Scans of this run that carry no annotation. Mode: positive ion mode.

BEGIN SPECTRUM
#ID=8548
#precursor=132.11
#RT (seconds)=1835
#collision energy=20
# m/z	INTENSITY
86.10	100
END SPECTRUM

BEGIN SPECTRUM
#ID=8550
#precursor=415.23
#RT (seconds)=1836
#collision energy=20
# m/z	INTENSITY
119.09	100
END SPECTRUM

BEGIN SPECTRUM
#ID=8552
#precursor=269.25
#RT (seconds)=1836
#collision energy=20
# m/z	INTENSITY
98.99	16
196.97	15
223.98	55
241.99	51
250.99	100
251.99	32
END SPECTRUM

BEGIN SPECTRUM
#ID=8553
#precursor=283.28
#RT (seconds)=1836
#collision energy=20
# m/z	INTENSITY
265.01	100
END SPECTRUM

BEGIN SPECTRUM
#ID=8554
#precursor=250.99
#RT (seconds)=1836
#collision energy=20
# m/z	INTENSITY
196.97	56
223.98	100
241.99	65
250.99	50
END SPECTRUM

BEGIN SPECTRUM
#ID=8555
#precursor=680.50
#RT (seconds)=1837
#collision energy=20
# m/z	INTENSITY
607.39	16
608.41	11
663.46	100
664.47	45
665.47	13
END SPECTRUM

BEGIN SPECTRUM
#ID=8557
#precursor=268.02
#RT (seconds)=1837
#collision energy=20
# m/z	INTENSITY
223.98	64
241.99	46
250.99	100
251.99	31
END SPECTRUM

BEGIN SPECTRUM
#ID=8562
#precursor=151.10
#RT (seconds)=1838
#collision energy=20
# m/z	INTENSITY
95.07	100
END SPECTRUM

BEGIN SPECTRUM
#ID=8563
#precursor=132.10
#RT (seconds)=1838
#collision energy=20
# m/z	INTENSITY
86.10	100
END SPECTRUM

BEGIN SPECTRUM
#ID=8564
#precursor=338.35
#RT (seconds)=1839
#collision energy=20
# m/z	INTENSITY
90.06	100
338.35	98
END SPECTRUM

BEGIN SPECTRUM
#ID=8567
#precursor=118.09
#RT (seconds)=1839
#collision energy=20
# m/z	INTENSITY
72.08	100
END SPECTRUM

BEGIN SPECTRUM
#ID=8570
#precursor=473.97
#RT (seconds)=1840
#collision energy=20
# m/z	INTENSITY
464.97	92
473.97	100
END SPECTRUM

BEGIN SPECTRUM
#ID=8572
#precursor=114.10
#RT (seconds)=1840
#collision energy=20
# m/z	INTENSITY
70.07	83
114.07	100
END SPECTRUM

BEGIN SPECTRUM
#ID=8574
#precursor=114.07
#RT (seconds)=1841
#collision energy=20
# m/z	INTENSITY
70.07	100
114.07	96
END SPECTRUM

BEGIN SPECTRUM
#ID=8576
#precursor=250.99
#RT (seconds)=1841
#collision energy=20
# m/z	INTENSITY
196.97	78
223.98	100
241.99	71
250.99	54
END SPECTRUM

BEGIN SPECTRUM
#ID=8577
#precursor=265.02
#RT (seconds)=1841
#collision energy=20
# m/z	INTENSITY
98.99	16
196.97	18
223.98	62
241.99	65
250.99	100
251.99	32
END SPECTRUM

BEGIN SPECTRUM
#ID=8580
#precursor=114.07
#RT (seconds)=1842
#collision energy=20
# m/z	INTENSITY
70.07	100
114.07	100
END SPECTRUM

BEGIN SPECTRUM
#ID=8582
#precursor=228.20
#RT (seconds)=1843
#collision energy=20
# m/z	INTENSITY
67.06	41
81.07	30
95.09	100
109.11	35
END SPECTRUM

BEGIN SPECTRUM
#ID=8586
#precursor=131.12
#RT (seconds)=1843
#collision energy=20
# m/z	INTENSITY
86.10	100
END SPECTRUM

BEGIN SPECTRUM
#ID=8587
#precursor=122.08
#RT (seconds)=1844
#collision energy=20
# m/z	INTENSITY
122.10	100
END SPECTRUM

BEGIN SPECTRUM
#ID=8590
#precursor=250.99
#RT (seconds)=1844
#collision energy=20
# m/z	INTENSITY
196.97	75
223.98	100
241.99	80
250.99	51
END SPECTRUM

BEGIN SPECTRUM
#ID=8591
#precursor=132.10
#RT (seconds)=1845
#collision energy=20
# m/z	INTENSITY
86.10	100
END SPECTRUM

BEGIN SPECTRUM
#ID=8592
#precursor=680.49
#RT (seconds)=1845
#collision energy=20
# m/z	INTENSITY
607.40	15
663.46	100
664.46	47
665.46	12
END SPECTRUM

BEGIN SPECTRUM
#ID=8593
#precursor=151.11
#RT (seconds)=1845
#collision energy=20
# m/z	INTENSITY
150.10	100
END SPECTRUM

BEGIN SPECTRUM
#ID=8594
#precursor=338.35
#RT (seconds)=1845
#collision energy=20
# m/z	INTENSITY
90.06	100
338.35	66
END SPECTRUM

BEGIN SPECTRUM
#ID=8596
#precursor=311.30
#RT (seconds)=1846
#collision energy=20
# m/z	INTENSITY
91.06	100
149.03	34
END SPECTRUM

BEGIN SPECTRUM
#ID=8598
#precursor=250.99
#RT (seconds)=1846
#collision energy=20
# m/z	INTENSITY
196.97	68
223.98	100
241.99	72
250.99	43
END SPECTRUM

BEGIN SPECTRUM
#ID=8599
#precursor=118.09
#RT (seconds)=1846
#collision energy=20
# m/z	INTENSITY
70.07	25
72.08	100
END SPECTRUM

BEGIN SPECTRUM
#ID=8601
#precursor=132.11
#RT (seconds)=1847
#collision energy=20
# m/z	INTENSITY
86.10	100
END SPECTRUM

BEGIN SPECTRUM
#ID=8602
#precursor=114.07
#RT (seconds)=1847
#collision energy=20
# m/z	INTENSITY
114.07	100
END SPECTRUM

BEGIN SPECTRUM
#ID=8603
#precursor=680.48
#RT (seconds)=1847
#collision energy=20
# m/z	INTENSITY
607.40	18
663.46	100
664.46	49
665.47	14
END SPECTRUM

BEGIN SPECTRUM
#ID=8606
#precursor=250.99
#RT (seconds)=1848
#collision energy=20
# m/z	INTENSITY
196.97	66
223.98	100
241.99	83
251.00	61
END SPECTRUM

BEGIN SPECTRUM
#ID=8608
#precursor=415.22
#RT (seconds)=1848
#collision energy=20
# m/z	INTENSITY
119.09	100
END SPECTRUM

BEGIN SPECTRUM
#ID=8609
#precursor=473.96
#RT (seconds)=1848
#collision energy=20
# m/z	INTENSITY
464.97	82
473.96	100
END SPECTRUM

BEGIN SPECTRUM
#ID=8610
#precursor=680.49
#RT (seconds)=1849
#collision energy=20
# m/z	INTENSITY
607.40	17
663.46	100
664.47	32
END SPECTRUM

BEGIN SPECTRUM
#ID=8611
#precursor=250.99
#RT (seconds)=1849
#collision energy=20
# m/z	INTENSITY
196.97	56
223.98	100
241.99	82
250.99	41
END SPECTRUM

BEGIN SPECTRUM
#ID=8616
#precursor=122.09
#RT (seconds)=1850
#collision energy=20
# m/z	INTENSITY
122.10	100
END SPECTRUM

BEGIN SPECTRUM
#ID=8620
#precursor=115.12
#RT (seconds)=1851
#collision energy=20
# m/z	INTENSITY
70.07	65
72.08	100
END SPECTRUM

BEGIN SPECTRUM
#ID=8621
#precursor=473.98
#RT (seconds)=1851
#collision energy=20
# m/z	INTENSITY
464.96	78
473.97	100
END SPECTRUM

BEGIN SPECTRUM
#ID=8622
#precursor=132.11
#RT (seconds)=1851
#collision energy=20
# m/z	INTENSITY
86.10	100
89.07	32
END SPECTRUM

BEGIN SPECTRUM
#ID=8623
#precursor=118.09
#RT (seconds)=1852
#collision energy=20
# m/z	INTENSITY
72.08	100
END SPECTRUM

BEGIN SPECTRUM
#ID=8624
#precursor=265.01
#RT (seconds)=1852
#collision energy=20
# m/z	INTENSITY
196.97	21
223.98	62
241.99	65
250.99	100
251.99	28
END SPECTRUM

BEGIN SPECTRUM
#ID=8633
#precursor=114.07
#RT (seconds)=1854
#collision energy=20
# m/z	INTENSITY
70.07	86
114.07	100
END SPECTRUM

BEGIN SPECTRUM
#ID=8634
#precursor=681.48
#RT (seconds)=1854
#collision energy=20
# m/z	INTENSITY
607.40	21
663.46	100
664.47	54
665.47	20
END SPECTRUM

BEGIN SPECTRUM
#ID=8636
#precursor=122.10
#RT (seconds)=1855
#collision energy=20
# m/z	INTENSITY
122.10	100
END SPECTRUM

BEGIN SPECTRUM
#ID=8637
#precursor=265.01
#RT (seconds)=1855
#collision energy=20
# m/z	INTENSITY
98.99	18
223.98	60
241.99	53
250.99	100
251.99	24
END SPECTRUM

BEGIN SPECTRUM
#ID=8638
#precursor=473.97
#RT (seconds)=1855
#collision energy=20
# m/z	INTENSITY
464.97	60
473.96	100
END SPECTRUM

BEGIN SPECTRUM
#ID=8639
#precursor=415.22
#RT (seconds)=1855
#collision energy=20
# m/z	INTENSITY
119.09	100
END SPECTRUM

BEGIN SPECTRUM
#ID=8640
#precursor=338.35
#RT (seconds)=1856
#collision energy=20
# m/z	INTENSITY
90.06	78
338.35	100
END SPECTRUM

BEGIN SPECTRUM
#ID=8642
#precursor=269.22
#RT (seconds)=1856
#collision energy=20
# m/z	INTENSITY
223.98	56
241.99	48
250.99	100
251.99	33
END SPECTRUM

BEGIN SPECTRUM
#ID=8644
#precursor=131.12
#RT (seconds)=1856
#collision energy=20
# m/z	INTENSITY
86.10	100
END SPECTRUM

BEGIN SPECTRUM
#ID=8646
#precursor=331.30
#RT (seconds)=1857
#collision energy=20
# m/z	INTENSITY
91.06	100
149.03	47
END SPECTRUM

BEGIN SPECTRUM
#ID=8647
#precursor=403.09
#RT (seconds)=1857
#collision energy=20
# m/z	INTENSITY
385.09	67
403.10	100
END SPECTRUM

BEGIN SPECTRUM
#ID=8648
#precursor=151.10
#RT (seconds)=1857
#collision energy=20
# m/z	INTENSITY
150.10	100
END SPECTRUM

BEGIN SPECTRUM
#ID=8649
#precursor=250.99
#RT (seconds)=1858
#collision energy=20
# m/z	INTENSITY
196.97	60
223.98	100
242.00	93
250.99	58
END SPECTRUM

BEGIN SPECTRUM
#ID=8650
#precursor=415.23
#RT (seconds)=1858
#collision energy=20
# m/z	INTENSITY
119.09	100
END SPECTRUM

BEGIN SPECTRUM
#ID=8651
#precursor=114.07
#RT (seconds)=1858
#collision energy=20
# m/z	INTENSITY
70.07	56
114.07	100
END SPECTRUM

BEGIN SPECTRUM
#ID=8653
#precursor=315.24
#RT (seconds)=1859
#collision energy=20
# m/z	INTENSITY
91.06	100
315.24	30
END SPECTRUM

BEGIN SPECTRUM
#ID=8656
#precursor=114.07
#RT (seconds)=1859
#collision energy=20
# m/z	INTENSITY
70.07	99
114.07	100
END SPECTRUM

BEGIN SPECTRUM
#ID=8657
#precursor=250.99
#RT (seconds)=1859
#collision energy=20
# m/z	INTENSITY
196.97	52
223.98	100
241.99	63
250.99	48
END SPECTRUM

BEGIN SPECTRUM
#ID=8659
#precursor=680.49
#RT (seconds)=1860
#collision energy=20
# m/z	INTENSITY
607.40	18
663.46	100
664.47	36
665.47	13
END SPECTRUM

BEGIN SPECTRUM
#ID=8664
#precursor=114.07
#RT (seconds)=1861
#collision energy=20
# m/z	INTENSITY
70.07	86
114.07	100
END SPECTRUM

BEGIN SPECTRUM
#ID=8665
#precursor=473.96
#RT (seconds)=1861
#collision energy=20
# m/z	INTENSITY
465.96	75
473.96	100
END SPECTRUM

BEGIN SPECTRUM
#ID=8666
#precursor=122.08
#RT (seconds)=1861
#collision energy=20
# m/z	INTENSITY
122.10	100
END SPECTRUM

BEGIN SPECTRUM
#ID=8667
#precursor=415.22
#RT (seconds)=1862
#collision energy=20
# m/z	INTENSITY
119.09	100
END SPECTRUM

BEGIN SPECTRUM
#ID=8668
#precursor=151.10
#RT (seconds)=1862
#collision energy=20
# m/z	INTENSITY
150.10	100
END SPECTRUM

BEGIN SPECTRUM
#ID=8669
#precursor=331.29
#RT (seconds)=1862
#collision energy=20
# m/z	INTENSITY
91.06	100
END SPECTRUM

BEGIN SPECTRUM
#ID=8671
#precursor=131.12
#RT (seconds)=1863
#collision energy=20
# m/z	INTENSITY
86.10	100
END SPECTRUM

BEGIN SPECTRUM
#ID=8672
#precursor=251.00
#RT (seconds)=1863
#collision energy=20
# m/z	INTENSITY
196.97	58
223.98	100
241.99	75
250.99	32
END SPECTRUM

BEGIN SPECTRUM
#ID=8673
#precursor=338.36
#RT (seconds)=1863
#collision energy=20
# m/z	INTENSITY
90.06	100
338.35	91
END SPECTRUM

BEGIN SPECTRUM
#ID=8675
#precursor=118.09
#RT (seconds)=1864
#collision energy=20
# m/z	INTENSITY
72.08	100
END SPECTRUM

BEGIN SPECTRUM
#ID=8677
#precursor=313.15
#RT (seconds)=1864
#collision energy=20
# m/z	INTENSITY
91.06	100
149.03	38
311.21	30
END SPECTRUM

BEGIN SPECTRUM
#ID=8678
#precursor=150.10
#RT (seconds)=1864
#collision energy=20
# m/z	INTENSITY
150.10	100
END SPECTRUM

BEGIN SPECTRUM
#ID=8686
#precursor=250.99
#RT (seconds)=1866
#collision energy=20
# m/z	INTENSITY
196.97	59
223.98	100
241.99	63
250.99	46
END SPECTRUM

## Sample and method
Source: Homo sapiens
Mass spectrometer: Bruker Impact II QqTOF
Preparation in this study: Serum extracted with methanol and methyl tert-butyl ether, polar phase reconstituted in acetonitrile/water; HILIC (SeQuant ZIC-pHILIC) LC-MS/MS on Bruker Impact II QqTOF, data-dependent acquisition, positive mode.
Study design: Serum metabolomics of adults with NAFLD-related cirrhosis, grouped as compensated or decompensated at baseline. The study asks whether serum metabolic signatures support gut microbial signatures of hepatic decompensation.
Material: serum
Clinical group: compensated NAFLD-related cirrhosis
Method: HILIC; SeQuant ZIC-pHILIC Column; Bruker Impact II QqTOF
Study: Cirrhosis-related metabolomics study
Accession: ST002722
